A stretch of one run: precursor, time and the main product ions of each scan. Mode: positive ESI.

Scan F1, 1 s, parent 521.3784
279.000 5
281.038 49
282.032 12
283.187 100
299.091 5
359.182 4
365.000 5
378.909 4
446.727 4
474.863 14
476.845 21
499.016 19
503.048 26
504.091 6
505.037 99
513.037 33

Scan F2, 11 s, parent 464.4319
171.141 10
242.127 11
250.865 10
296.132 11
304.691 10
381.734 17
383.411 8
391.904 22
395.957 12
396.735 27
403.769 11
404.681 9
417.952 13
419.048 55
423.727 6
431.226 24
432.142 8
440.883 27
445.819 100
446.342 33
447.037 43
455.218 19
455.869 26

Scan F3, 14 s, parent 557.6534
234.000 4
315.273 6
349.364 5
372.717 25
384.320 14
440.195 45
444.957 17
470.818 4
473.364 4
486.273 5
488.364 5
497.091 4
498.909 4
509.226 9
513.208 38
514.818 5
515.909 4
518.909 4
522.040 10
535.909 6
539.178 60
539.870 100
540.441 27
542.401 13
543.331 11
548.339 31
549.111 40
549.818 5

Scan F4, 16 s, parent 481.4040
140.008 100
342.200 70
365.080 5
420.832 6
462.869 16
463.394 10
464.275 8
472.814 4

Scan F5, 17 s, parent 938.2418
322.951 17
558.495 26
643.687 25
691.409 19
706.416 26
744.136 39
767.455 10
777.182 9
778.413 27
786.863 19
787.560 68
788.717 48
804.182 11
813.416 19
820.963 21
830.000 10
848.299 91
849.182 10
852.818 9
875.557 47
877.488 22
880.696 43
881.812 60
892.220 21
892.730 41
893.440 100
894.176 41
902.927 61
905.869 50
906.636 9
909.367 38
919.656 47
920.471 74
921.467 83
923.218 20
928.884 61

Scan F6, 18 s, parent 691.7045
485.365 8
490.456 9
519.409 9
555.281 8
556.001 8
574.812 9
579.481 16
595.319 7
602.867 7
605.227 32
605.913 10
608.940 10
617.182 8
620.369 9
622.891 38
623.727 29
624.368 15
627.453 16
631.320 13
639.009 12
641.998 16
645.272 55
646.069 18
647.429 33
654.314 7
655.038 32
655.858 16
659.332 17
664.738 14
669.450 9
672.452 14
673.356 100
674.266 10
674.829 8
675.990 16
678.681 7

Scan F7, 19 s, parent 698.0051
171.046 5
287.144 7
396.233 7
442.224 8
577.142 6
581.470 24
584.428 14
612.733 10
637.557 12
639.138 6
642.318 11
643.492 8
652.054 12
653.315 5
659.769 7
672.835 16
679.722 28
680.335 100
688.636 16

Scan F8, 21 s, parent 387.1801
104.953 100
118.949 9
126.947 18
144.905 5
232.959 4
245.070 4
263.022 13
264.997 10
280.924 29

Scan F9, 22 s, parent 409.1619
213.961 4
216.780 7
241.213 10
279.161 12
289.047 7
316.761 4
350.959 9
362.887 13
372.097 5
372.994 10
373.986 6
377.369 6
391.139 100
400.107 16
400.840 8

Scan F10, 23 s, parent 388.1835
97.066 5
104.976 100
105.963 58
119.038 8
127.021 18
128.065 8
263.057 9
263.957 16
265.024 4
266.109 8
280.994 17
281.968 27
370.051 15
371.142 36

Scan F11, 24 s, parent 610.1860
267.014 4
354.966 58
592.174 100
593.252 16

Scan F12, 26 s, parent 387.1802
96.959 5
104.940 100
118.973 9
126.898 17
144.942 5
232.969 4
245.001 4
262.975 16
265.001 10
280.982 29
369.050 4

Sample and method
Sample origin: Mus musculus
Mass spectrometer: LTQ-FT Thermo Scientific
Method: TG positive mode LC-MS, LTQ ion trap
Treatment: fed normal chow diet
Genotype: wild type
Material: hepatocyte lipid droplets
Project: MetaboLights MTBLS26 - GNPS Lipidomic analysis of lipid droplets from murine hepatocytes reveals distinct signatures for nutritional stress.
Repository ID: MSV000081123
